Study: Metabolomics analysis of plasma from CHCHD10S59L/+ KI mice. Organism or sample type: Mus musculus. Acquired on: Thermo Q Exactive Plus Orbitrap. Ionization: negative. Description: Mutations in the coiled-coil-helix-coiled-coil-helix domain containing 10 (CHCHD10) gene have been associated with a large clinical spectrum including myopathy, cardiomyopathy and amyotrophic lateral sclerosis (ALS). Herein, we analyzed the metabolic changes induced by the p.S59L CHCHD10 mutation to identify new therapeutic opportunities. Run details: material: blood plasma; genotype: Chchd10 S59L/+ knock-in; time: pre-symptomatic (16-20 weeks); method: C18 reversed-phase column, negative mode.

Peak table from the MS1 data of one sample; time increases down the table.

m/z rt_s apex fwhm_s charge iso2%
384.276 726 2.2e5 4 - -
367.192 726 3.8e5 3 1 -
117.918 727 8.0e5 1 - -
340.250 727 5.8e5 3 1 -
295.192 727 2.3e5 7 - -
628.327 727 2.0e5 5 1 -
604.327 728 3.7e5 5 - -
381.240 728 3.6e5 9 1 -
255.070 728 1.8e5 7 - -
345.132 729 2.9e5 3 1 -
405.229 729 3.0e5 3 1 -
375.255 729 5.1e5 3 1 -
145.923 729 2.0e5 39 - -
341.234 730 2.2e5 10 - -
453.287 730 9.0e5 3 1 -
475.268 730 5.5e5 3 1 -
543.256 730 2.3e5 3 - -
229.144 730 2.7e5 4 - -
310.239 730 2.6e5 3 1 -
391.286 730 3.2e5 3 1 -
114.989 730 1.7e5 6 - -
221.155 731 3.1e5 3 1 -
194.924 731 2.2e5 119 - -
267.197 731 4.1e5 5 1 -
325.239 731 2.2e5 3 - -
298.239 731 1.9e5 3 - -
365.141 731 1.7e5 49 - -
117.918 731 9.0e5 7 - -
383.242 731 4.6e5 4 1 -
582.343 731 4.0e5 4 1 -
483.363 731 2.1e5 26 - -
451.230 731 1.8e5 3 - -
357.229 732 9.6e5 3 - -
118.926 732 2.8e5 4 - -
201.113 732 2.2e5 5 - -
255.197 733 7.9e5 5 1 -
379.211 733 2.6e5 4 1 -
377.195 733 2.0e5 4 - -
309.208 733 1.1e6 5 1 -
415.271 733 4.7e5 4 1 -
358.232 733 1.8e5 4 - -
301.239 733 4.7e5 6 - -
257.213 734 1.1e6 5 1 -
325.200 734 2.0e5 6 - -
447.162 734 2.7e5 3 - -
146.960 734 6.4e5 28 - -
507.198 735 2.7e5 2 1 -
525.321 735 2.6e5 2 1 -
457.333 735 9.4e5 3 1 9
485.217 735 8.6e5 3 1 -
117.918 735 8.5e5 2 - -
241.181 735 3.6e5 7 1 -
413.255 736 1.7e5 4 1 -
298.157 736 2.4e5 51 - -
117.918 737 8.2e5 1 - -
118.926 738 3.3e5 6 - -
441.250 738 2.5e5 9 - -
293.213 738 4.3e5 4 1 -
256.192 738 2.3e5 4 - -
359.224 738 2.1e5 3 - -
249.032 738 2.1e5 9 - -
554.311 738 1.7e5 6 1 -
117.918 738 9.3e5 2 - -
132.922 738 9.1e5 12 - -
335.223 738 8.6e5 5 1 -
171.102 738 5.1e5 14 - -
229.181 738 4.8e5 3 1 -
291.197 738 2.6e5 3 - -
403.211 738 2.0e5 3 1 -
321.209 738 1.8e5 5 - -
357.208 739 1.7e5 3 - -
371.244 740 9.3e5 6 1 -
357.229 740 6.9e5 3 - -
379.211 740 2.3e5 3 - -
393.227 740 2.1e5 5 1 -
295.228 740 3.3e5 3 1 -
329.198 740 1.9e5 5 - -
301.239 741 4.7e5 3 - -
117.918 741 9.6e5 1 - -
215.165 741 2.1e5 14 - -
378.166 742 2.5e5 28 - -
311.180 742 2.2e5 22 - -
383.242 742 4.1e5 4 - -
297.208 742 2.2e5 6 - -
117.918 742 9.6e5 2 - -
457.333 743 3.6e5 3 1 -
580.257 743 3.4e5 5 - -
393.250 743 5.7e5 3 1 -
445.150 743 4.6e5 21 - -
255.197 743 3.3e5 6 1 -
344.281 743 4.3e5 4 1 -
269.155 743 2.6e5 2 1 -
340.250 743 3.8e5 5 - -
445.258 744 9.9e5 3 1 -
313.182 744 3.2e5 3 1 -
337.200 744 1.9e5 7 - -
307.190 744 1.2e6 3 1 -
513.245 744 4.2e5 3 - -
375.177 744 3.5e5 3 1 -
581.233 744 2.3e5 3 - -
423.276 744 2.1e5 3 - -
330.221 744 1.9e5 5 1 36
117.918 745 9.3e5 1 - -
117.924 745 3.3e5 82 - -
310.239 745 5.2e5 3 1 -
118.926 745 2.7e5 3 - -
270.216 745 2.5e5 11 - -
257.212 746 2.6e5 4 - -
485.216 746 1.7e5 3 - -
417.229 746 1.0e6 3 1 -
513.137 746 2.5e5 19 - -
555.216 746 2.8e5 3 1 -
267.197 747 4.1e5 5 - -
385.200 747 3.8e5 3 1 -
291.161 747 4.9e5 5 1 -
104.953 747 2.5e5 151 - -
323.223 747 2.5e5 6 - -
117.918 748 9.2e5 2 - -
339.216 749 4.7e5 7 - -
117.918 750 9.0e5 1 - -
312.255 750 3.3e5 2 1 -
455.317 750 3.0e5 3 1 -
309.102 750 2.1e5 9 - -
393.227 750 9.4e5 3 1 -
461.214 750 2.8e5 3 1 -
483.306 750 2.2e5 4 1 -
407.204 750 2.0e5 6 - -
399.218 750 1.9e5 3 1 -
389.271 750 1.7e5 3 - -
117.918 750 1.0e6 3 - -
340.250 750 1.8e5 2 - -
516.280 751 4.6e5 7 - -
650.261 752 8.2e5 7 - -
178.948 752 3.4e5 108 - -
718.248 752 3.9e5 7 - -
644.244 752 2.3e5 7 1 -
786.236 752 2.1e5 5 - -
619.290 752 4.9e5 29 - -
114.989 752 1.8e5 26 - -
712.231 753 1.7e5 6 - -
583.276 753 7.8e5 7 1 5
651.264 753 3.0e5 6 - -
443.302 753 1.8e5 8 - -
517.283 753 2.2e5 6 - -
243.160 753 2.0e5 4 - -
176.960 753 1.9e5 115 - -
117.918 754 9.5e5 1 - -
281.213 754 1.7e5 5 - -
255.197 754 2.0e5 4 - -
431.203 754 5.2e5 4 1 -
582.342 754 3.1e5 8 - -
267.197 754 2.6e5 3 1 -
499.192 754 1.9e5 4 1 -
117.918 754 9.4e5 1 - -
297.207 754 3.4e5 3 1 -
385.260 755 8.2e5 4 1 -
407.242 755 2.0e5 4 1 -
355.250 757 2.5e5 4 1 -
620.293 757 1.7e5 21 1 -
431.244 757 4.6e5 3 1 -
117.918 758 1.0e6 3 - -
361.200 758 5.4e5 8 1 -
429.188 758 2.2e5 8 - -
337.200 758 1.7e5 3 - -
261.044 758 2.5e5 18 - -
146.997 758 1.9e5 4 - -
146.960 759 6.0e5 7 - -
317.213 760 2.6e5 3 1 -
580.257 760 4.0e5 8 - -
255.197 760 1.9e5 5 1 -
279.128 761 2.8e5 20 - -
339.216 761 2.2e5 3 - -
115.932 761 1.9e5 4 - -
304.084 761 3.1e5 9 - -
545.277 761 2.5e5 5 1 -
333.205 761 6.6e5 3 1 -
498.290 761 5.1e5 6 - -
401.193 761 2.4e5 3 - -
315.254 762 3.0e5 5 1 -
469.365 762 2.2e5 3 1 -
328.904 762 3.7e5 115 - -
440.890 763 3.4e5 83 - -
243.947 764 1.8e5 95 - -
117.918 764 1.1e6 3 - -
102.956 764 6.7e5 175 - -
321.205 764 4.4e5 3 1 -
396.891 764 3.7e5 76 - -
455.317 764 2.4e5 3 1 -
389.193 764 1.7e5 2 - -
192.928 764 5.3e5 141 - -
118.926 764 3.3e5 19 - -
260.917 764 2.6e5 115 - -
238.932 764 2.5e5 112 - -
306.920 765 2.6e5 75 - -
269.213 765 8.4e5 4 1 -
411.216 765 6.2e5 3 - -
479.203 765 2.1e5 2 1 -
117.918 766 1.0e6 3 - -
315.057 766 6.2e5 3 1 58
523.191 766 5.1e5 3 1 -
449.187 766 2.8e5 3 1 -
591.179 766 2.6e5 2 - -
517.174 766 2.5e5 3 1 -
255.197 767 3.7e5 3 1 -
271.228 767 1.0e6 3 1 -
339.216 767 2.1e5 2 - -
305.189 768 3.2e5 4 1 40
373.177 768 2.2e5 3 1 29
527.261 768 2.5e5 3 1 -
238.072 768 2.3e5 14 - -
437.291 768 6.6e5 3 1 -
459.274 768 6.0e5 3 1 -
311.202 768 2.9e5 3 1 -
281.143 769 4.4e5 12 - -
445.260 769 2.9e5 2 1 -
580.288 769 1.9e5 6 1 -
512.300 769 1.1e6 5 1 -
453.302 769 2.1e5 3 1 -
299.919 769 1.8e5 28 - -
229.181 769 1.9e5 14 - -
114.933 769 6.4e5 51 - -
385.260 769 5.5e5 4 1 -
523.305 771 2.9e5 5 1 -
455.317 771 1.1e6 4 1 -
545.276 771 2.7e5 3 - -
501.323 771 1.8e5 5 1 -
431.244 772 2.0e5 3 1 -
114.989 772 1.9e5 20 - -
185.118 772 3.6e5 17 - -
380.109 773 3.2e5 3 1 -
397.112 773 2.5e5 3 - -
538.316 773 4.3e5 7 - -
561.271 773 3.5e5 3 1 -
365.231 773 3.4e5 6 1 -
314.234 774 2.5e5 3 - -
117.918 774 1.1e6 6 - -
283.228 774 3.2e5 8 - -
363.216 774 3.1e5 5 1 -
146.960 774 5.2e5 5 - -
285.244 775 5.8e5 4 1 -
117.918 775 1.1e6 2 - -
319.228 775 1.1e6 3 1 -
299.096 775 4.1e5 3 1 -
489.176 775 3.3e5 19 - -
387.216 775 2.4e5 3 - -
475.307 775 1.8e5 4 - -
429.301 775 2.3e5 3 1 -
332.115 775 2.2e5 7 1 -
271.228 776 7.3e5 3 1 -
587.319 776 3.7e5 7 - -
378.242 776 2.5e5 9 1 -
422.192 776 2.0e5 22 - -
556.326 776 4.9e5 5 1 8
345.244 776 3.1e5 3 1 -
279.164 776 2.3e5 25 - -
654.304 776 1.9e5 6 1 -
269.213 777 7.5e5 3 1 -
321.244 777 5.1e5 3 1 -
235.170 777 2.3e5 2 - -
586.316 777 1.1e6 6 - -
530.280 777 3.1e5 6 1 -
563.319 777 2.9e5 7 - -
374.907 777 1.7e5 30 - -
399.276 778 4.1e5 4 - -
132.941 778 2.4e5 27 - -
483.381 778 2.4e5 4 - -
146.960 779 5.8e5 3 - -
100.925 779 3.8e5 70 - -
562.316 779 9.0e5 8 - -
114.933 779 6.8e5 9 - -
520.911 779 5.8e5 75 - -
385.260 780 3.0e5 3 1 -
500.269 780 1.8e5 6 - -
656.886 780 2.1e5 32 - -
546.280 780 1.8e5 5 - -
321.148 781 7.7e5 13 - -
293.213 781 1.8e5 3 - -
582.882 781 5.0e5 77 - -
355.196 781 3.5e5 21 - -
508.877 781 2.8e5 72 - -
514.894 782 8.3e5 76 - -
294.954 782 2.7e5 77 - -
644.852 782 1.8e5 21 - -
114.989 782 1.7e5 2 - -
115.907 782 2.4e5 3 - -
113.988 783 5.4e5 156 - -
446.907 783 1.1e6 76 - -
452.924 783 1.1e6 76 1 -
421.188 783 9.3e5 24 - -
650.869 783 3.2e5 70 - -
576.865 783 2.4e5 22 - -
343.228 783 2.2e5 3 1 -
317.213 783 2.7e5 3 1 -
606.304 784 8.4e5 7 - -
175.959 784 4.6e5 144 - -
257.212 784 1.1e6 3 1 -
362.941 784 2.8e5 43 - -
284.224 784 2.8e5 3 1 -
325.200 784 2.1e5 3 - -
742.279 784 1.8e5 7 - -
491.266 785 3.6e5 3 1 -
674.291 785 3.3e5 7 - -
445.260 785 1.9e5 3 1 -
114.989 785 1.8e5 14 - -
335.221 786 7.1e5 3 1 -
607.307 786 2.6e5 7 - -
100.925 787 4.0e5 6 - -
115.932 787 2.6e5 2 - -
403.208 787 2.5e5 3 - -
304.914 787 5.0e5 127 - -
271.228 787 3.6e5 6 1 -
297.244 787 9.6e5 6 1 -
279.128 788 1.8e5 8 1 -
114.933 789 7.0e5 13 - -
299.260 789 1.2e6 6 1 -
367.247 789 2.7e5 6 1 -
632.319 790 1.2e6 6 - -
700.307 790 5.8e5 5 - -
589.335 790 4.9e5 6 - -
421.258 790 3.7e5 3 1 -
768.295 790 1.9e5 6 1 -
656.319 790 2.5e5 6 - -
613.335 791 2.3e5 6 - -
633.323 791 3.8e5 6 1 -
337.200 791 2.9e5 3 1 -
260.902 791 1.8e5 31 - -
115.907 792 2.9e5 2 - -
283.228 792 1.7e5 6 1 -
184.915 793 3.6e5 56 - -
146.960 793 5.4e5 20 - -
524.279 793 3.2e5 3 1 -
476.279 793 4.0e5 4 1 -
527.319 793 2.7e5 8 - -
333.221 794 6.9e5 6 1 -
500.279 794 4.2e5 4 1 -
401.208 794 1.8e5 3 1 -
531.288 794 1.7e5 4 - -
114.933 794 7.2e5 3 - -
193.090 794 2.1e5 10 - -
453.302 794 2.1e5 3 - -
526.316 795 9.9e5 7 - -
413.291 795 4.8e5 3 1 -
498.290 795 9.4e5 7 1 -
273.186 795 1.8e5 3 - -
457.333 795 8.7e5 3 1 -
407.281 795 7.2e5 2 1 -
443.350 795 4.9e5 4 1 -
465.214 795 4.0e5 17 - -
525.320 795 2.4e5 2 - -
249.964 795 2.0e5 84 - -
342.873 795 1.8e5 39 - -
372.902 795 3.2e5 93 - -
342.171 796 6.4e5 3 1 -
295.228 796 5.1e5 3 - -
594.304 796 1.7e5 6 - -
588.899 796 3.9e5 55 - -
243.197 796 3.7e5 24 - -
347.260 796 2.4e5 2 1 -
114.933 797 8.1e5 12 - -
118.926 797 4.6e5 54 - -
712.406 797 4.6e5 4 1 -
444.973 797 2.1e5 6 - -
118.932 797 2.0e5 23 - -
100.925 797 4.1e5 16 - -
718.857 797 1.9e5 40 - -
115.907 798 2.2e5 2 - -
351.203 798 4.1e5 3 1 -
358.261 798 1.7e5 3 - -
748.307 798 3.3e5 4 1 -
681.323 798 2.7e5 5 - -
792.295 798 2.0e5 5 - -
167.032 799 1.8e5 5 - -
503.340 799 1.7e5 3 - -
680.319 799 8.1e5 5 - -
145.050 799 5.6e5 4 - -
724.307 799 4.8e5 5 1 15
578.303 800 1.7e5 6 1 -
614.337 800 4.1e5 6 - -
830.266 800 2.2e5 10 1 -
84.989 800 2.1e5 63 - -
512.270 800 2.0e5 9 - -
519.252 800 1.9e5 2 1 -
622.291 800 2.6e5 8 - -
528.309 800 2.0e5 7 - -
325.170 800 1.7e5 9 - -
636.262 801 5.0e5 9 1 -
768.295 801 8.3e5 11 - -
554.303 801 8.0e5 7 1 34
694.290 801 6.0e5 7 1 -
650.278 801 5.8e5 7 - -
504.310 801 8.7e5 8 - -
256.156 801 5.9e5 8 1 -
437.291 801 5.4e5 3 - -
100.932 801 4.4e5 1 - -
701.310 802 8.0e5 9 - -
762.278 802 4.1e5 9 - -
415.271 802 3.4e5 3 1 -
836.282 802 3.3e5 10 - -
224.129 802 5.7e5 8 1 -
438.295 802 1.8e5 3 - -
